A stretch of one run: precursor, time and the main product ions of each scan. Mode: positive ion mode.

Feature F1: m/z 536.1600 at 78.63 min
281.1940 20
476.2518 3
477.1562 3
503.2681 32
517.7022 5
519.2626 100

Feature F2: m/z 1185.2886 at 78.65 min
355.8168 9
495.5375 11
508.8485 7
548.2002 8
563.0389 7
593.4407 7
666.2916 8
792.6689 7
819.8206 8
844.7104 10
858.7997 8
865.0421 16
888.1183 8
917.2845 12
956.5706 9
965.8987 7
982.5876 11
1018.0647 11
1040.4844 11
1042.0806 9
1053.4128 8
1083.5679 7
1125.2977 14
1126.1141 9
1127.2495 7
1134.6163 12
1140.5532 11
1142.5829 7
1147.6733 13
1148.9080 9
1150.3317 9
1154.8669 12
1167.5662 73
1168.6763 100
1170.2864 10
1176.6581 21

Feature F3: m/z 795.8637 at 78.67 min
132.1383 16
352.3936 17
646.7217 8
664.7322 100

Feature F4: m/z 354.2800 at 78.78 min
103.1186 100
118.1498 32
175.1216 60
175.8009 5
337.3723 30

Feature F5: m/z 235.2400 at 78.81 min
97.9781 18
113.8439 2
123.1616 4
132.1591 72
135.1289 4
163.0176 6
166.2064 2
174.1652 18
175.1845 45
179.2184 13
189.1599 3
193.1214 100
193.8558 8
199.1825 4
217.2746 67
219.2238 3
220.2087 2

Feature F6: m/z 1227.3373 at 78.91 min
397.2709 17
411.4807 12
606.9861 14
624.7589 22
666.9409 37
680.8525 11
688.0099 12
694.9420 49
704.9421 8
777.2845 9
820.7075 12
844.3350 11
864.8447 11
884.3990 10
892.9467 10
910.2507 22
973.9421 15
1051.9462 14
1098.9556 12
1127.1089 10
1137.6997 11
1142.9948 18
1153.3868 10
1165.3350 22
1167.4403 14
1168.7081 18
1169.6376 23
1178.9297 11
1179.6968 14
1182.6283 10
1183.4401 10
1188.3109 31
1198.4719 29
1209.3334 100
1210.0784 81
1211.0350 27

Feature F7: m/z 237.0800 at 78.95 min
116.9680 35
134.9785 4
195.0361 100
237.0831 12

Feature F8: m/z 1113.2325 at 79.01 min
504.6983 6
579.9293 8
595.5912 6
624.8517 6
662.0121 6
680.7499 7
724.7748 9
730.0442 9
744.6808 7
759.0260 6
774.6868 10
831.8668 5
846.1874 11
861.1835 6
868.6481 5
895.2371 9
933.3875 10
946.2786 5
950.8176 10
970.1342 10
1006.0446 6
1028.3060 5
1049.4791 9
1053.1764 26
1054.1539 5
1056.2260 5
1058.7533 8
1065.6116 10
1066.3129 8
1070.9747 7
1071.6343 7
1078.0918 12
1083.5917 6
1086.4526 7
1095.4083 100
1096.6302 13

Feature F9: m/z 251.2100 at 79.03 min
111.1188 2
132.1678 4
133.1677 4
154.1560 100
178.2283 3
179.2185 18
180.2230 14
191.2372 15
205.2346 4
208.2443 3
215.2313 4
233.2963 49

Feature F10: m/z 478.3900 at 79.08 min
95.0854 3
97.1008 2
102.1276 10
109.1016 3
167.9931 4
260.7451 2
304.9041 14
322.9145 27
360.8383 32
394.8532 3
418.8536 8
419.8521 100
437.8648 4
460.2374 3

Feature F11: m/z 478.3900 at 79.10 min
123.1142 6
267.3149 6
297.2721 4
307.2200 7
324.3727 6
361.0857 10
362.3445 5
371.3525 4
385.3324 6
393.2731 25
402.4423 7
403.6953 7
404.4785 7
415.4676 10
416.2289 5
417.9597 16
418.7997 18
419.4009 30
420.2954 33
421.3814 12
431.4738 5
433.5224 23
434.5270 5
435.3417 4
436.3476 13
437.3897 10
442.6529 11
443.4776 7
446.7126 7
447.7086 5
450.4525 6
459.7803 31
460.5393 100
461.4897 77
462.4862 16
469.6541 9

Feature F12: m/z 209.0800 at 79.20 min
109.0787 3
121.1522 3
135.1679 2
149.1163 72
152.1559 25
152.9709 7
167.0832 62
168.1945 4
173.2140 3
190.2297 7
191.1589 100
192.2009 12

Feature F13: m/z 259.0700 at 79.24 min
121.1464 2
143.1154 4
145.1038 3
156.1451 4
157.0598 11
159.1433 3
162.2066 100
166.9470 5
171.1828 4
174.0387 4
177.2002 3
181.1565 2
181.9138 2
183.1654 2
185.1982 48
186.0342 5
187.1088 2
189.1878 2
199.1955 54
200.2046 20
202.2203 13
203.1794 16
212.2590 5
213.2346 4
218.2082 4
224.2526 10
228.2649 3
232.1036 6
242.2678 7

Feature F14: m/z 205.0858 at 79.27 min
59.0247 4
127.9657 3
146.9855 16
149.1369 100
161.1779 6
162.0512 6
163.1282 88
164.1789 15
200.7952 4

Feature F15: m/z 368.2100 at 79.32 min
117.1150 3
133.0862 6
174.1142 4
175.1825 4
183.9011 4
192.2037 3
196.2188 4
211.8266 4
213.2169 4
248.2834 6
251.2693 4
263.2848 4
265.3308 3
266.2232 3
268.7084 4
283.2623 4
294.0481 11
305.3086 5
307.2984 4
308.2220 36
309.3241 11
310.2647 18
311.1074 6
312.3113 3
331.3827 5
333.4072 11
338.3959 3
350.3564 100
351.4133 40

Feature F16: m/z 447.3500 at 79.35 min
95.0855 5
131.0207 5
149.0232 100
167.0356 6
184.9864 6
235.1422 5
254.0496 5
361.0240 6
391.8508 6

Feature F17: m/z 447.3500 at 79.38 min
99.0818 26
141.1835 86
149.0905 13
235.1972 10
285.2183 2
289.2484 100
307.2717 29
362.0601 4
363.0990 4
387.3664 7
389.1078 5
401.6532 2
405.3155 3
429.4316 31
430.4932 16
431.2371 22
432.1235 2

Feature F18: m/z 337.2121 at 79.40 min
157.1410 2
183.1150 3
189.2434 3
191.1192 3
193.2244 8
206.0213 2
209.2433 3
211.2444 3
221.2358 3
225.2415 8
227.2758 4
235.2571 7
237.2836 6
241.2502 6
242.1826 2
249.2544 13
252.1385 4
263.3155 3
274.1709 4
275.3215 4
277.3352 20
277.9955 8
279.2566 24
280.3297 12
281.2786 5
293.2760 8
296.2376 4
301.3330 15
318.7022 4
319.3596 100
320.3931 20

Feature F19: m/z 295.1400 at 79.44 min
148.9613 4
179.1172 4
191.2349 4
207.2578 5
219.2546 5
277.3478 100
278.3462 73
279.1701 3

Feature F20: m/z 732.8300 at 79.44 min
124.9998 2
184.0733 59
732.8322 100

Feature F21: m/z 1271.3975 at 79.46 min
130.9701 3
132.9974 3
190.0659 3
352.3920 5
386.1248 3
490.5023 3
523.2376 3
608.6696 91
619.6095 3
636.7014 14
664.7316 100
745.4802 3
827.3633 3
1103.3730 3
1169.9999 3
1214.4614 3
1259.3340 5

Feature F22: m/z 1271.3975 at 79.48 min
608.9000 77
637.0117 12
665.0043 100
665.9944 2
1187.4825 2
1216.5645 2
1217.5833 4
1254.7483 5

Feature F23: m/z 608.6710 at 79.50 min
296.4827 16
352.5692 24
590.9202 100
591.8991 31

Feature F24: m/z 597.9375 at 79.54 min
209.0067 9
323.2071 6
371.4099 8
409.2964 10
435.4286 6
440.5089 6
468.0260 12
481.3259 8
490.8137 6
494.3188 9
510.7147 8
511.5493 8
512.5653 14
513.4384 38
515.0928 12
519.5967 6
535.4964 17
536.5188 7
537.6469 32
538.5155 34
539.6095 34
541.6103 7
552.7169 9
554.5873 12
555.5387 10
561.8290 19
562.6985 16
563.4125 7
565.9106 9
567.6235 13
575.7181 8
579.6815 74
580.6488 100
581.6583 71
588.7656 8
590.1812 11

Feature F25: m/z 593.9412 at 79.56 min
324.7135 6
341.2504 4
356.7048 5
405.4564 4
432.4676 6
509.1190 15
519.6211 4
533.4666 13
534.6011 22
535.6092 14
536.5472 12
537.5338 5
548.0479 4
548.8143 6
549.6910 8
550.6767 6
552.7809 6
557.8134 8
558.6398 4
575.6888 54
576.8070 100
577.6961 22
585.2640 31
586.1455 14

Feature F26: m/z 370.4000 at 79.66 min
132.0901 8
156.1709 5
182.2078 6
195.1523 12
203.1314 6
227.2234 13
231.9268 5
235.0854 10
236.1819 7
240.2253 9
241.2696 6
253.9218 18
267.2832 7
269.1797 14
271.2263 15
285.1773 38
286.1294 11
287.1743 6
292.3459 7
294.2351 6
295.3079 11
297.2982 7
298.3328 11
299.3159 10
310.2574 82
311.3035 33
312.2807 43
313.2225 13
314.3284 6
324.2904 19
326.3551 23
329.2339 45
334.3769 16
335.3370 12
353.3628 100
354.1549 17

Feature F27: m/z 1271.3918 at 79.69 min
258.0926 10
321.9450 19
588.9173 15
596.8782 22
609.2833 9
609.9937 9
615.1960 11
624.9727 17
637.0111 11
680.6909 9
694.8723 13
695.9850 23
709.1547 10
710.2702 19
710.8905 11
781.8154 12
863.1051 16
874.7938 10
922.9836 12
933.8578 16
946.7155 14
993.7123 14
1020.2911 11
1094.5885 28
1108.0394 13
1183.7855 21
1186.2383 14
1212.8623 12
1213.7499 25
1216.5813 20
1228.5758 27
1230.7125 10
1236.5322 31
1241.4790 52
1253.7220 100
1254.7910 90

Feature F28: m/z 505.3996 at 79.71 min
281.2765 8
283.1801 12
295.3586 3
335.0893 3
357.2961 3
363.3613 6
371.4060 5
387.2974 5
388.3158 3
393.4791 3
404.1272 4
405.4542 3
418.3399 4
420.1585 8
421.0226 3
424.4015 4
431.4979 3
435.4148 3
442.3293 3
445.3376 40
446.3717 15
447.4512 18
448.7381 5
459.7824 5
460.7645 7
461.7227 11
463.1346 7
464.3298 6
469.5051 11
470.3834 5
485.7971 4
487.5479 100
488.4234 37
489.4345 4
497.1527 20

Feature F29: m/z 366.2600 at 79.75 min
123.0935 3
221.2588 4
234.2681 4
252.2505 3
253.1911 6
256.1524 5
266.3130 4
277.2906 3
280.3200 4
281.3372 4
286.1819 4
289.2018 3
292.2621 4
293.2521 5
304.2660 4
306.3219 45
307.2192 20
308.2742 13
309.3734 11
314.7039 4
320.3566 9
321.3062 6
324.3573 8
348.3715 100
349.2844 38

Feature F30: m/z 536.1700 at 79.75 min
149.0448 27
167.0554 11
221.0842 7
223.0633 7
239.0945 4
281.0511 40
299.0617 78
302.9082 8
304.9032 3
320.9193 17
322.9149 9
341.0179 5
344.9762 10
358.8435 10
359.0285 12
392.8506 4
415.0364 41
417.8569 43
419.8535 3
433.8508 5
434.8605 9
435.8716 2
451.8628 14
476.7457 3
476.8702 100
494.8821 5
503.1080 7

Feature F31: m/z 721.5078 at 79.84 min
106.9087 3
116.8375 2
134.8782 2
146.9821 3
184.0732 100
185.0766 4
190.8486 2
357.1534 2
418.0822 2
469.1986 4
549.6140 2
584.0836 2
585.9053 2
640.8374 2
692.2252 2

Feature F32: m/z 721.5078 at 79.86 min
184.2050 30
381.7706 7
407.4438 12
465.5521 14
479.3645 6
493.5260 6
533.7868 6
534.6141 6
537.7339 5
565.8899 5
575.7930 14
579.7194 9
580.8391 14
595.5402 24
596.5605 7
597.7625 23
609.5508 8
619.8403 6
623.8005 10
629.6398 6
635.0568 7
636.3082 22
639.5065 10
661.5151 38
662.8555 15
663.8641 7
664.7256 11
675.7648 11
677.3987 18
678.8392 10
679.7534 9
685.2070 9
685.9513 7
702.9094 28
703.7628 100
704.9307 54

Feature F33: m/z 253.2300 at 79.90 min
111.1483 3
127.1619 2
139.1640 39
155.1669 12
156.1874 14
167.2147 4
169.1425 3
178.2311 50
182.1383 9
183.1562 3
193.2063 23
195.1965 28
197.1442 7
211.1212 30
236.2952 100
236.9523 6

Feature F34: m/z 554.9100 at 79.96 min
314.3164 10
438.4908 5
469.6917 10
493.8493 5
494.8108 11
495.5732 9
496.6732 9
497.4495 11
509.5893 5
512.5565 5
513.5046 5
519.4268 7
536.7212 100
537.6529 80
538.3010 38
546.0430 7

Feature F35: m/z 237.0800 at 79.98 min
116.9680 36
134.9785 4
195.0361 100
237.0830 12

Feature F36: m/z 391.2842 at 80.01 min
113.1424 35
149.1368 100
167.0499 19
261.2692 15
279.3350 99
373.4376 6

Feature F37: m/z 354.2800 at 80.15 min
175.1429 100
175.8120 12
337.3836 51

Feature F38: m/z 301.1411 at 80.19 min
86.9368 4
97.0981 5
113.1519 3
149.1400 7
151.0480 15
163.1411 10
170.7912 5
173.0306 13
179.1866 3
185.1705 19
201.1897 5
203.0842 4
217.1962 15
228.0611 2
238.2511 15
238.9383 3
240.2997 92
241.2293 22
244.2613 100
245.1837 34
254.3214 12
257.2068 4
258.2711 3
260.2599 6
264.2335 13
267.2859 7
285.2614 10
286.1948 4

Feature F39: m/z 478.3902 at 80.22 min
95.0854 3
102.1278 5
109.1013 4
123.1163 2
167.9934 3
263.9011 11
281.9122 7
304.9040 16
322.9146 34
359.8434 5
360.8386 50
394.8443 2
418.8555 20
419.8524 100
437.8641 4

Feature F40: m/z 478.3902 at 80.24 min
139.0222 4
238.9419 3
255.0341 3
266.2910 4
268.3345 5
296.3704 4
305.3633 3
311.3442 3
337.3524 7
349.1662 6
351.3861 6
358.3174 3
360.7037 3
374.7564 5
377.4397 3
388.3443 4
391.2761 5
393.1920 13
394.2136 8
395.2674 3
402.6721 4
407.4032 6
415.3072 5
416.4338 10
418.3411 17
419.4313 18
420.3701 26
421.4174 12
434.3972 5
435.3629 9
437.1272 13
440.8689 4
442.8125 6
460.5458 100
464.8394 3
470.1003 10

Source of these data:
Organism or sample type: Homo sapiens
MS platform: LTQ Orbitrap Velos
Time: 48 h
Material: primary human airway epithelial cells
Method: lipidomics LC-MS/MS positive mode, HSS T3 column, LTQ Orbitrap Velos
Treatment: mock infection
Study: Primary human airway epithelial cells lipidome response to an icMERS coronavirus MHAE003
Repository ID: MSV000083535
